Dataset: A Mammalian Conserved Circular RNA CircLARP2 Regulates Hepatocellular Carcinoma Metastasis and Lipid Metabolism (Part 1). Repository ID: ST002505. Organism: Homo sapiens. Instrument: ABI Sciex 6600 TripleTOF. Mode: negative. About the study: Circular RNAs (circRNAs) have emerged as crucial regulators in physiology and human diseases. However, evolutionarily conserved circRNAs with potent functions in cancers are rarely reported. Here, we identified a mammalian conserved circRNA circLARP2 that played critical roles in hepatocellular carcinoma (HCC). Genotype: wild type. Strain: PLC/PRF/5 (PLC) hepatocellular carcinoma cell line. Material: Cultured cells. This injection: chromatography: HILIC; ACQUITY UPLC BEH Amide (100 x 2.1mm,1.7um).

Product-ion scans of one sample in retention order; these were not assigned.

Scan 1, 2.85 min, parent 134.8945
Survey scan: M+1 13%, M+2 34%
strong (>30%): 99.928 134.895
weak (<5%): 83.930 92.023 93.031 105.038 127.929 128.112 129.018 129.851 130.103

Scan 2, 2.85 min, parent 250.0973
strong (>30%): 42.004 76.971 99.029 128.037 129.039 146.051 160.997 163.012 250.101
medium (5-30%): 43.001 59.014 60.014 85.010 102.966 120.975 129.030 130.055 190.059

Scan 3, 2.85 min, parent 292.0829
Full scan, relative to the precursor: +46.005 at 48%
strong (>30%): 124.052 128.039 134.049 157.033 163.000 250.094 250.108 250.141

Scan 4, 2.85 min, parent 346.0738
strong (>30%): 74.028 134.045 236.148 292.083
medium (5-30%): 41.999 78.918 94.925 99.059 111.055 152.124 154.946 179.124 218.139 235.145 268.164 300.152 309.981 312.157

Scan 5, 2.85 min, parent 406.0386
strong (>30%): 94.925 134.048 236.140 236.153 271.097 369.962 370.049 370.957
medium (5-30%): 43.001 120.971 147.049 157.026 232.921 242.925 258.084 268.169 271.053 312.162

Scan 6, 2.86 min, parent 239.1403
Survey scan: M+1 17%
strong (>30%): 42.000 43.001 59.016 116.924 158.918 176.885 176.898 176.906 177.018 194.898 206.082 223.022

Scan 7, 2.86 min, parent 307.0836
strong (>30%): 42.001 43.001 71.013 75.008 85.011 85.029 91.050 91.059 95.010 98.023 113.022 129.038 137.068 147.048 189.056 223.028 247.066 307.081

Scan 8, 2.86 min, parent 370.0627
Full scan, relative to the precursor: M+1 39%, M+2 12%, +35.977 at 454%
strong (>30%): 134.046
medium (5-30%): 189.054 229.115 308.069 325.068

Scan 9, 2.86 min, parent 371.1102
strong (>30%): 59.016 74.027 134.048 145.053 218.077 223.014 327.278

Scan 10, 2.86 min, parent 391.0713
strong (>30%): 134.046 147.051 163.007 255.964 256.961 259.067 354.919 372.955

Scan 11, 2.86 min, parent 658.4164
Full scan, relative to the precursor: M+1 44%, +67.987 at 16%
strong (>30%): 281.252 509.280 658.414
medium (5-30%): 134.048 152.995 227.029 282.240 510.289
weak (<5%): 96.009 277.155 357.140 417.237 435.251 510.270 641.396 656.347

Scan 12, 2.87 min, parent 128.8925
strong (>30%): 80.969

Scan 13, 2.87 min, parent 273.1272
strong (>30%): 74.027 183.154 195.153
medium (5-30%): 41.998 72.007 94.924 96.922 126.130 126.930 138.133 167.150

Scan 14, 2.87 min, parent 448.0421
strong (>30%): 134.048
medium (5-30%): 180.947 294.963 297.250 430.008 430.023
weak (<5%): 72.992 107.034 135.049 136.043 198.948 266.082 282.961 291.186 341.222 412.015

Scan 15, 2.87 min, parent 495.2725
strong (>30%): 195.000 267.233 281.243 464.305 477.253 495.270
medium (5-30%): 78.958 134.046 152.992 196.037 203.032 282.252 292.088 437.282 445.320 478.279

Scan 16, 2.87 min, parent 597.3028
strong (>30%): 152.999 281.243 283.259 437.267 506.317 508.317 597.310
medium (5-30%): 134.046 170.998 282.243 507.319 508.333

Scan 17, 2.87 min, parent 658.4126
strong (>30%): 658.422
medium (5-30%): 357.138 597.297
weak (<5%): 166.084 209.089 281.245 283.278 374.161 597.328

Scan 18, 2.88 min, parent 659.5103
strong (>30%): 659.504
medium (5-30%): 78.961 168.040
weak (<5%): 374.161 597.269 623.341

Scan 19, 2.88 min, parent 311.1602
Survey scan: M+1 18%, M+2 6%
strong (>30%): 42.001 43.004 74.021 111.053 134.046 135.044 148.077 166.125 176.109 224.083 235.148 239.140 257.926 292.994

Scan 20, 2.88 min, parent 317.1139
strong (>30%): 74.023 97.035 111.050 113.072 116.929 134.048 138.093 150.090 207.115 283.126

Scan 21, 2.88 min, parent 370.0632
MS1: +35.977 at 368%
strong (>30%): 43.000 74.023 134.051 229.045 229.053 235.150 299.155 364.250

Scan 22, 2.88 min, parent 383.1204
strong (>30%): 134.053 235.146 267.178 311.162
medium (5-30%): 74.024 111.025 111.047 111.059 127.085 166.124 178.117 198.144 207.151 217.134 267.139 268.178 299.160 299.177

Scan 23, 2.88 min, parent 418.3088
strong (>30%): 78.956 110.074 154.061 235.148
medium (5-30%): 41.998 59.016 92.924 148.028 168.038 235.133 241.303 267.160 267.178 281.245 299.152 311.145 347.234 374.313

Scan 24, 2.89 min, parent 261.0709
strong (>30%): 97.039 156.080 163.003 163.011 183.095 207.015 207.024
medium (5-30%): 41.998 74.027 86.024 100.935 129.036 131.062 140.068 144.868 167.061 242.901

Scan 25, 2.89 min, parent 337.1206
strong (>30%): 46.995 59.013 98.058 99.053 103.054 141.066 147.043 147.053 163.002 164.074 189.071 191.086 203.116 258.915 295.105 318.876 337.118

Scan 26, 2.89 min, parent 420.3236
strong (>30%): 78.958 110.074 134.048 154.059 285.073 286.070 291.217 308.222 311.152 352.216 352.232 402.037 420.322

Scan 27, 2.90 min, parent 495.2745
strong (>30%): 152.996 255.227 281.243 477.250 483.267
medium (5-30%): 195.012 203.034 256.241 267.222 268.063 417.246 483.224 484.269

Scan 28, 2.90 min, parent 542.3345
strong (>30%): 134.041 135.045 255.227 267.231 271.058 271.072 272.058 281.245 406.116 407.110 407.124 408.114 477.247 484.275 490.326 492.304 492.338
medium (5-30%): 224.073

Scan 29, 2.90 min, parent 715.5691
strong (>30%): 713.555 715.565
weak (<5%): 134.046 255.225 492.348 661.494 711.335 713.319 713.447 713.477 713.600

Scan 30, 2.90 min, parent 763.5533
strong (>30%): 689.536 713.555 715.580
medium (5-30%): 268.798 661.515 687.538 688.548 711.313 713.507 713.589 714.558 714.584 715.509 716.561 716.591 763.549

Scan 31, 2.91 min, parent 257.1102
strong (>30%): 116.051 128.050 137.022 142.066 158.060 214.059
medium (5-30%): 130.061 142.074 156.040 186.054 200.949 203.834 214.911

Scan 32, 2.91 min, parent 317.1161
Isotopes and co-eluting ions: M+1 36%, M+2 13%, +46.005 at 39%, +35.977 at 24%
strong (>30%): 58.029 59.013 74.027 87.055 97.067 116.926 125.069 137.014 150.095 194.898 207.104 214.053 271.120

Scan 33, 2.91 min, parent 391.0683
strong (>30%): 74.028 134.053 163.000 187.054 200.087 215.084 255.227 255.951 261.090

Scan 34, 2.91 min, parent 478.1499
strong (>30%): 253.220 281.245 343.096 344.091
medium (5-30%): 134.045 142.063 168.042 196.038 282.248 283.257 343.073 464.312 478.150
weak (<5%): 78.956 134.035 185.016 195.002 214.049

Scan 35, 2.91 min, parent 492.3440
strong (>30%): 492.342
medium (5-30%): 78.963 134.048 198.952 224.075 253.213 255.230 267.224 281.250 283.268 284.260 338.981 344.094 345.093 418.308 456.011 474.033 481.249

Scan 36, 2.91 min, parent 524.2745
strong (>30%): 283.238 327.238 492.332 524.271
medium (5-30%): 78.955 134.043 152.992 171.002 196.032 214.045 224.062 229.187 255.232 267.229 328.238 344.083 464.306 474.033

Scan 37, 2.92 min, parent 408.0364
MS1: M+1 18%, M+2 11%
strong (>30%): 78.956 196.036 249.071 340.159 389.880

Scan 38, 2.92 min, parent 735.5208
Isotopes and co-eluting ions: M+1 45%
strong (>30%): 685.517
medium (5-30%): 673.525 686.514
weak (<5%): 439.221 674.528 676.434 676.456 723.507 735.515

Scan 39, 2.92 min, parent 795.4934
strong (>30%): 92.927 687.538
medium (5-30%): 94.922 685.381 685.524 688.529 745.475 761.458
weak (<5%): 391.458 674.477 685.502 686.510 688.507 691.796 702.485 761.482 761.513 761.567

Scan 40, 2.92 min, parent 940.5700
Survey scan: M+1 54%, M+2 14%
strong (>30%): 861.553 940.560
medium (5-30%): 687.542 687.575 745.483 795.641 862.539 862.572
weak (<5%): 795.664 861.392 861.458 861.631 862.506

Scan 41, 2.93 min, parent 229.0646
strong (>30%): 46.995 116.046 128.055 130.066 142.073 158.061
medium (5-30%): 94.922 96.923 123.056 137.073 148.043 186.052

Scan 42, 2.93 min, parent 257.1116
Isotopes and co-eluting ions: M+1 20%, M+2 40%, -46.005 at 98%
strong (>30%): 137.019 214.057
medium (5-30%): 42.000 200.959

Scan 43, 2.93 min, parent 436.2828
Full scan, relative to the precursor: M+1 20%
strong (>30%): 78.958 134.050 140.005 140.013 152.992 196.040 239.236 255.232 257.107 375.227 392.298
medium (5-30%): 110.078 122.978 140.020 143.046 154.061 204.056 229.070

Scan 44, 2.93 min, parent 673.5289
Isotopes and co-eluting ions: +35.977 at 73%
strong (>30%): 673.521
weak (<5%): 78.959 168.047 281.252 283.233 283.240 327.228 391.238 395.089 464.312 506.295 524.284 525.256 656.340 671.415 671.437

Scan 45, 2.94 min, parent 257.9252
strong (>30%): 41.998 137.014 138.025 215.058 257.928

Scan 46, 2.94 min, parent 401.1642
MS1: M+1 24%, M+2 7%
strong (>30%): 143.047 257.107
medium (5-30%): 99.055 214.057 297.076
weak (<5%): 40.017 58.034 98.022 119.051 125.095 137.019 151.038 253.079 256.299 258.113 258.125 297.083

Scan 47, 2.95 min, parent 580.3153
strong (>30%): 281.252 506.323
medium (5-30%): 152.990 303.230 305.245 435.245 507.326 530.321 530.343
weak (<5%): 224.064 279.232 504.295 528.294

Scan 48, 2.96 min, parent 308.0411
strong (>30%): 91.055 114.025 119.040 140.045 142.059 145.056 148.039 160.981 162.034 176.060

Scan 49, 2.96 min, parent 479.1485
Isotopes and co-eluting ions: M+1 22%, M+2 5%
strong (>30%): 344.088
medium (5-30%): 282.247
weak (<5%): 108.016 113.022 134.043 142.071 150.040 157.033 158.061 186.054 214.026 254.218 281.247 283.259 343.012 343.101 345.084 345.103

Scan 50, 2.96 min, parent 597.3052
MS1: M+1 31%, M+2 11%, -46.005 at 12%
strong (>30%): 597.303
medium (5-30%): 152.995 193.985 238.994 283.230 283.244 283.261 327.225 419.245 437.273 438.273 464.314 479.260 479.278 519.266 552.311

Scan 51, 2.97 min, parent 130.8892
strong (>30%): 59.015

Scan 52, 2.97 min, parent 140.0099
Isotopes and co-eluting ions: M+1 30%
strong (>30%): 97.006

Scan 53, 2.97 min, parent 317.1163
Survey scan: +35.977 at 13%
strong (>30%): 74.029 111.052 116.930 150.093 207.112
medium (5-30%): 59.014 92.926 97.041 97.066 99.058 109.040 111.077 120.043 148.079 179.118 181.075 199.118 271.122

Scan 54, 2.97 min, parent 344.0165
strong (>30%): 214.055 257.107
medium (5-30%): 43.000 74.023 137.017 142.062 150.095 160.064 160.972 171.049 186.057 187.055 207.110 223.940 271.122 290.022 308.039

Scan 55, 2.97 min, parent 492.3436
strong (>30%): 492.347
medium (5-30%): 78.961 134.046 168.041 195.972 196.037 224.068 224.955 257.112 257.121 267.240 267.263 281.250 312.072 329.065 338.980 456.010 474.026

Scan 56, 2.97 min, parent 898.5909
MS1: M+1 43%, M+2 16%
strong (>30%): 898.603
medium (5-30%): 492.347 595.292 860.607 862.600
weak (<5%): 417.211 435.245 595.258 595.395 860.566 861.614

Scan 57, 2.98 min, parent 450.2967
strong (>30%): 450.291
medium (5-30%): 78.960 134.045 189.069 196.037 224.062 224.077 230.056 253.213 254.218 308.237 319.232 332.095 363.100 379.200 380.235 407.096

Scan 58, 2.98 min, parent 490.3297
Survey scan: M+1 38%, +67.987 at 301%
strong (>30%): 78.956 134.045 193.977 196.035 197.947 208.839 224.066 248.967 250.975 265.250 268.791 279.227 301.988 388.123 401.243 450.273 450.282 451.291

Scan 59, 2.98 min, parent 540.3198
strong (>30%): 134.045 490.326
medium (5-30%): 134.054 168.040 224.060 253.213 271.065 284.269 303.235 327.235 335.976 366.159 405.122 406.124 466.318 478.288 478.328 491.344

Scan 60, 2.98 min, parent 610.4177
strong (>30%): 610.417
medium (5-30%): 92.924 270.785 283.226 302.074 326.169 327.230 355.250 478.291 490.333 552.265 552.318

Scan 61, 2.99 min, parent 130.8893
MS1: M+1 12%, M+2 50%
strong (>30%): 59.015 130.888

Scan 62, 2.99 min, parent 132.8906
strong (>30%): 97.930

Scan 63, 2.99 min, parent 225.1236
strong (>30%): 92.927 97.005 114.034 163.005
medium (5-30%): 43.000 74.023 94.976 129.041 144.993 160.990 180.941 182.060

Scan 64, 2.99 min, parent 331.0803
strong (>30%): 258.920
medium (5-30%): 41.997 74.028 78.036 89.967 94.026 97.067 100.002 110.022 111.049 116.052 122.019 163.003 164.103 209.134 221.127 241.069 259.927

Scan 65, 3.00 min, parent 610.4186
strong (>30%): 281.238 281.266 303.240 506.329 528.316 530.317
medium (5-30%): 130.883 224.060 305.242 305.262 326.186 435.243 437.259 560.339 560.375 592.400

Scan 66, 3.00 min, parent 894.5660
strong (>30%): 894.557
medium (5-30%): 281.240 506.298 506.333 560.339 610.397 610.421 858.507 858.577 859.574

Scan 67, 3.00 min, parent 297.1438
strong (>30%): 143.059 181.130

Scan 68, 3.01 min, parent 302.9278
strong (>30%): 43.005 46.996 94.924 98.058 130.087 172.047
medium (5-30%): 42.997 92.916 92.929 128.104 134.045 193.090 222.968 284.919

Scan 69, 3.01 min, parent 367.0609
strong (>30%): 59.009 74.021 74.028 78.033 110.022 110.072 137.070 140.032 154.065 198.034 198.049 221.123 241.071 282.956 285.140 297.127 305.127 364.250

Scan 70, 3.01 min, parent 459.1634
strong (>30%): 135.047 149.062 179.030 193.975 371.104 432.284 432.296 440.951

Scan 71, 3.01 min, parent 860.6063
strong (>30%): 281.250 506.320 860.600
medium (5-30%): 281.222 282.241 283.259 507.332 508.295 508.333 858.845

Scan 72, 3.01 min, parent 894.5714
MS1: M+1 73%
strong (>30%): 894.561
medium (5-30%): 281.257 506.317 858.586 858.614 860.509 860.563 860.629 861.507 861.540 861.569
weak (<5%): 506.348 508.336 858.553 861.623 891.735

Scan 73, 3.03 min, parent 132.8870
strong (>30%): 97.934

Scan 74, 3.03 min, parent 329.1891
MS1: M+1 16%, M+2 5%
strong (>30%): 41.998 72.011 125.946 154.945 163.050 163.068 257.924 310.996
